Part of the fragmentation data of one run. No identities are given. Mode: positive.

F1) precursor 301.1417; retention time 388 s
strong (>30%): 301.1419
medium (5-30%): 106.0658
weak (<5%): 89.0600 102.0919 205.2015

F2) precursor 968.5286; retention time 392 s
strong (>30%): 184.0736
medium (5-30%): 86.0971 125.0001 968.5328
weak (<5%): 71.0737 185.0770 259.1703

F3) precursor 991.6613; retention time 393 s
strong (>30%): 86.0971 184.0736
medium (5-30%): 91.9321 125.0003 146.9819 699.5178 700.5208
weak (<5%): 71.0737 185.0787 932.4330 933.4167

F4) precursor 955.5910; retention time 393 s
strong (>30%): 184.0736 955.5929
medium (5-30%): 86.0971 125.0001 219.1743 369.2034 677.4038
weak (<5%): 71.0734 91.9302 104.1072 185.0774 259.1700 301.1777 427.2489 443.2390 473.2547 678.4055 703.4216

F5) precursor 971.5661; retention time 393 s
strong (>30%): 184.0736 971.5609
medium (5-30%): 86.0971 125.0001 185.0771

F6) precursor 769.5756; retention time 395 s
strong (>30%): 769.5755
medium (5-30%): 184.0745 329.2429 429.2768 463.3211
weak (<5%): 53.9715 91.9296 102.8895 104.9927 163.0156 217.8475 226.8904 291.1806 294.7814 329.2073 330.2468 343.2599 428.2809 430.2836 503.3171 525.7035 622.8229

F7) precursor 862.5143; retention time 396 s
strong (>30%): 184.0736
medium (5-30%): 86.0971 125.0001 862.5141
weak (<5%): 60.0816 185.0773

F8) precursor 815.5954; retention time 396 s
strong (>30%): 341.2365 359.2472 457.2840
medium (5-30%): 184.0734 323.2253 342.2399 397.2620 415.2747 458.2874 631.4918 632.4951
weak (<5%): 86.0972 98.9761 112.9915 131.0018 149.0122 324.2288 360.2497 364.2515 663.5254 681.5349 755.5684

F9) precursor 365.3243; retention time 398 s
strong (>30%): 365.3240
medium (5-30%): 99.0634
weak (<5%): 63.0424 81.0529 91.9301 291.2876 347.3133

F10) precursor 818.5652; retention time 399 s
strong (>30%): 341.2366 359.2472 460.2582
medium (5-30%): 149.0122 323.2253 324.2279 342.2401 343.2413 360.2502 397.2622 458.2878 461.2634
weak (<5%): 91.9321 131.0019 184.0736 193.9976 212.0080 345.2276 364.2533 415.2730 459.2908 818.5654

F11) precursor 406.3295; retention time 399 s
strong (>30%): 365.3241
medium (5-30%): 99.0634 366.3275 406.3286
weak (<5%): 81.0529 360.3240 364.3234

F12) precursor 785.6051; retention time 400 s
strong (>30%): 161.0296 184.0735 361.2798 399.2957 427.2952
medium (5-30%): 86.0971 91.9322 133.0348 143.0192 162.0313 343.2710 400.2996 427.7638 428.2957 665.5597 666.5605 739.5933
weak (<5%): 228.9441 341.3051 362.2835 417.3121 721.5756

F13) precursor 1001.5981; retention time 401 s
strong (>30%): 643.2930
medium (5-30%): 184.0736 203.1068 259.1694 260.1726 644.2967
weak (<5%): 86.0972 381.2982

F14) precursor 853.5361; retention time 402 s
strong (>30%): 341.2371 495.2314
medium (5-30%): 86.0971 91.9300 131.0018 149.0124 184.0734 228.9685 246.9797 323.2265 359.2477 496.2327 853.5352
weak (<5%): 112.9911 151.0759 342.2400 361.2765 399.2960

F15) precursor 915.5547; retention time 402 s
strong (>30%): 184.0735
medium (5-30%): 86.0973 91.9311 125.0002 229.0746 341.2364 378.2878 557.3502
weak (<5%): 323.2265 359.2456 457.1591 481.1947 508.4822 557.2442 557.4355 557.9468 725.2056

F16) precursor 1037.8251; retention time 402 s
strong (>30%): 184.0735 339.2212 341.2366 359.2474 679.5192
medium (5-30%): 86.0973 91.9291 125.0003 321.2100 323.2248 340.2245 342.2388 415.2746 680.5227
weak (<5%): 185.0768 322.2134 357.2316 360.2503 364.2485 397.2607 755.5699

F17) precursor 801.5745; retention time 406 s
strong (>30%): 341.2365 443.2679
medium (5-30%): 323.2253 342.2398 359.2471 397.2621 415.2743 444.2713
weak (<5%): 91.9298 131.0018 149.0124 184.0734 324.2297 360.2502 663.5278 681.5355 755.5726

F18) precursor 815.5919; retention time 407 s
strong (>30%): 323.2261 341.2365 359.2464 457.2835
medium (5-30%): 86.0971 91.9290 184.0739 194.1543 342.2402 397.2610 458.2854 631.4956 632.4934
weak (<5%): 90.9776 149.0128 195.1581 364.2545 415.2733 634.0132 648.3724 663.5327 756.4843

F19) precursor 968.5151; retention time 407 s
strong (>30%): 184.0736
medium (5-30%): 86.0971 125.0002 185.0769 968.5243
weak (<5%): 198.0892 259.1684 932.5380

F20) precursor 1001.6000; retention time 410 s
strong (>30%): 184.0737 643.2930
medium (5-30%): 86.0972 91.9283 125.0001 644.2955
weak (<5%): 91.9345 198.0895 259.1694 643.1854

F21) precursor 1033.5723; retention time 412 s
strong (>30%): 184.0736 643.2922
medium (5-30%): 86.0972 125.0002 413.2676
weak (<5%): 185.0771 221.2524 333.6645 414.2690 482.1099 644.2929

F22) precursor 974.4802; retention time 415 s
strong (>30%): 184.0737
medium (5-30%): 86.0972 91.9316 125.0002 974.4781
weak (<5%): 104.1076 185.0767

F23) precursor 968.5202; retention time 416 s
strong (>30%): 184.0737
medium (5-30%): 86.0971 125.0001 968.5199
weak (<5%): 91.9276 91.9339 98.9846 185.0770

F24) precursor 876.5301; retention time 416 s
strong (>30%): 184.0737
medium (5-30%): 86.0973 91.9318 125.0002 876.5232
weak (<5%): 185.0770 230.0370

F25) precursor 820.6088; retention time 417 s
strong (>30%): 184.0735
medium (5-30%): 86.0971 91.9310 125.0001
weak (<5%): 59.0614 86.8779 87.9393 101.9482 107.0738 145.0770 185.0766 553.8925 761.2422 802.5989

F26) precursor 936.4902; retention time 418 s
strong (>30%): 86.0971 184.0737
medium (5-30%): 91.9329 125.0000 185.0772 936.4935
weak (<5%): 71.0738 900.5095

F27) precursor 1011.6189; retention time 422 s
strong (>30%): 184.0738 219.1749 1011.6175
medium (5-30%): 86.0972 91.9329
weak (<5%): 91.9278 125.0001 130.0871 226.8425 334.0873 619.2991 640.8371

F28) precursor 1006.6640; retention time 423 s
strong (>30%): 107.0497 163.1120 184.0737 219.1748
medium (5-30%): 83.0500 86.0972 91.9299 125.0001 149.0601 321.1344 377.1953 415.1737 471.2376 487.1955 525.2489 527.3007 599.3230 653.2605 709.3179 765.3854 821.4435
weak (<5%): 710.3193

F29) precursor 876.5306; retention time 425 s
strong (>30%): 184.0737
medium (5-30%): 86.0971 125.0003 876.5285
weak (<5%): 91.9316 185.0774

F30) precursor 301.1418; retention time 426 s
strong (>30%): 301.1422
medium (5-30%): 106.0657
weak (<5%): 59.0613 62.9520 63.0796 89.0607 91.9302 93.0581 102.0924 102.1289 110.9246 185.1957

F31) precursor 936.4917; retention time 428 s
strong (>30%): 184.0737
medium (5-30%): 86.0971 91.9323 124.9999 185.0770 936.4922
weak (<5%): 71.0734

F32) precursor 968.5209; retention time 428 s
strong (>30%): 184.0737
medium (5-30%): 86.0972 125.0001 968.5269
weak (<5%): 91.9294 185.0774 932.5324

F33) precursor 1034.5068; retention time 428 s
strong (>30%): 184.0735
medium (5-30%): 86.0971 125.0000 185.0773 1034.4994
weak (<5%): 91.9306

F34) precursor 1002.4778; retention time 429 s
strong (>30%): 86.0972 184.0737
medium (5-30%): 91.9306 125.0000 198.0897 1002.4775
weak (<5%): 71.0736 139.0159 185.0773 588.8707 631.9916 901.4887 963.0541

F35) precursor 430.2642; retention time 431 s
strong (>30%): 358.3085 430.2646
medium (5-30%): 59.0612 85.0653 91.9296 359.3117
weak (<5%): 58.0001 76.9508 137.0370 165.0916 172.0962 394.2863

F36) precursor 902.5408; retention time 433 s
strong (>30%): 184.0737
medium (5-30%): 86.0971 91.9313 125.0003 185.0770

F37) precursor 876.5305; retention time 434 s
strong (>30%): 184.0736
medium (5-30%): 86.0972 125.0000 876.5244
weak (<5%): 91.9274 91.9336 185.0772

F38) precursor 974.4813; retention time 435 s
strong (>30%): 184.0736
medium (5-30%): 86.0971 91.9324 125.0000 974.4937
weak (<5%): 185.0775

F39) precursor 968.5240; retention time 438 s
strong (>30%): 184.0736
medium (5-30%): 86.0971 125.0001 185.0772 968.5284
weak (<5%): 91.9280 91.9342 932.5348

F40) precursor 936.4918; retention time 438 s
strong (>30%): 184.0736
medium (5-30%): 86.0971 125.0000 185.0778 936.4894
weak (<5%): 71.0737

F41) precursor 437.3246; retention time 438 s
strong (>30%): 102.1283 437.3246
medium (5-30%): 91.9328
weak (<5%): 59.0614 60.0815 73.0294 85.1019 88.1124 89.0604 91.9279 105.8839 149.0096 183.8197 216.9623 289.7105 293.7032 309.2173

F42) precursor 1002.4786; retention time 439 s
strong (>30%): 184.0736
medium (5-30%): 86.0971 125.0001 1002.4716
weak (<5%): 71.0738 91.9276 91.9328 139.0153 185.0774 198.0893 876.4620

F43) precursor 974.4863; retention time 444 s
strong (>30%): 184.0737
medium (5-30%): 86.0972 91.9283 125.0002 185.0771 974.4868
weak (<5%): 91.9345

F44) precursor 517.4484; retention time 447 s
strong (>30%): 59.0613 251.1985 517.4474
medium (5-30%): 91.9299 140.1072 363.3239 405.3218
weak (<5%): 102.9898 144.1156 163.8278 209.1514 442.1749

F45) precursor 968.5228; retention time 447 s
strong (>30%): 184.0737
medium (5-30%): 86.0971 125.0002 968.5290
weak (<5%): 91.9285

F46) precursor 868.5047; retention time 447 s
strong (>30%): 184.0736
medium (5-30%): 86.0970 125.0003 868.5020
weak (<5%): 71.0739 91.9314 162.7981 164.9794 185.0773 310.3297 620.3054

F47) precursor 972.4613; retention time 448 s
strong (>30%): 184.0735
medium (5-30%): 86.0970 125.0000 185.0773

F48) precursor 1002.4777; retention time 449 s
strong (>30%): 184.0735
medium (5-30%): 86.0971 91.9310 125.0001 185.0766 198.0891 1002.4727
weak (<5%): 71.0738 693.8991

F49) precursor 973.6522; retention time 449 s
strong (>30%): 184.0736
medium (5-30%): 86.0971 91.9310 125.0002 185.0775

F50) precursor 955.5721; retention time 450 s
strong (>30%): 184.0737 955.5684
medium (5-30%): 86.0971 91.9317 125.0005
weak (<5%): 126.9210 244.2379 255.2735 281.9496

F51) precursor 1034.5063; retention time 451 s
strong (>30%): 184.0737
medium (5-30%): 86.0970 91.9320 125.0000 185.0781 1034.5071
weak (<5%): 434.6595 675.4936 935.3672

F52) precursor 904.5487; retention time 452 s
strong (>30%): 184.0736
medium (5-30%): 86.0971 124.9998 904.5394
weak (<5%): 185.0767

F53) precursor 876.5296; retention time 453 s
strong (>30%): 184.0736
medium (5-30%): 86.0971 125.0001 876.5284
weak (<5%): 185.0770

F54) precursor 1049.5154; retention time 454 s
strong (>30%): 132.9052 184.0736
medium (5-30%): 86.0971 91.9321 125.0000 1049.5083

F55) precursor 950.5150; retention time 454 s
strong (>30%): 184.0736
medium (5-30%): 86.0970 125.0002 950.5166
weak (<5%): 91.9300 198.0889 259.1704 585.8201 619.4821 714.0341 931.3389

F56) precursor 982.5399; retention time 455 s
strong (>30%): 184.0736
medium (5-30%): 86.0971 124.9999 259.1695
weak (<5%): 71.0740 185.0763

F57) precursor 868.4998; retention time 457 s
strong (>30%): 184.0735
medium (5-30%): 86.0972 124.9998 868.4908
weak (<5%): 91.9315 406.6513 427.2826 542.2253 790.6744

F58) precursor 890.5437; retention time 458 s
strong (>30%): 184.0737
medium (5-30%): 86.0971 125.0001 198.0900 890.5390
weak (<5%): 91.9323 139.0157 519.2841 675.5165

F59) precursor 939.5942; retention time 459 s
strong (>30%): 939.5964
medium (5-30%): 184.0736 219.1744
weak (<5%): 83.0500 86.0972 91.9285 91.9339 125.0006 203.1432 220.1786 301.1782 631.3975 661.4084

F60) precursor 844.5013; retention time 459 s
strong (>30%): 184.0735
medium (5-30%): 86.0972 91.9320 125.0000 844.4997
weak (<5%): 60.0816 91.9265 516.1762

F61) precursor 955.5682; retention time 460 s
strong (>30%): 955.5700
medium (5-30%): 184.0735
weak (<5%): 86.0973 125.0006

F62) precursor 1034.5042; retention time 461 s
strong (>30%): 184.0736
medium (5-30%): 86.0971 91.9299 124.9999 185.0772 1034.5065
weak (<5%): 98.9850

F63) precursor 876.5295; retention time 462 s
strong (>30%): 184.0736
medium (5-30%): 86.0971 125.0002 876.5283
weak (<5%): 185.0774

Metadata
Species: Homo sapiens
Instrument: Q-Exactive
Study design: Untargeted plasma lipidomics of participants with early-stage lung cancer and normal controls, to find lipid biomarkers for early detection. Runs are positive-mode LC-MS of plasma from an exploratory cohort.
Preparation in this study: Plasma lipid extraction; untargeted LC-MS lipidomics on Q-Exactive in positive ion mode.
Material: plasma
Clinical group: early-stage lung cancer
Method: positive mode LC-MS, Q-Exactive
Dataset: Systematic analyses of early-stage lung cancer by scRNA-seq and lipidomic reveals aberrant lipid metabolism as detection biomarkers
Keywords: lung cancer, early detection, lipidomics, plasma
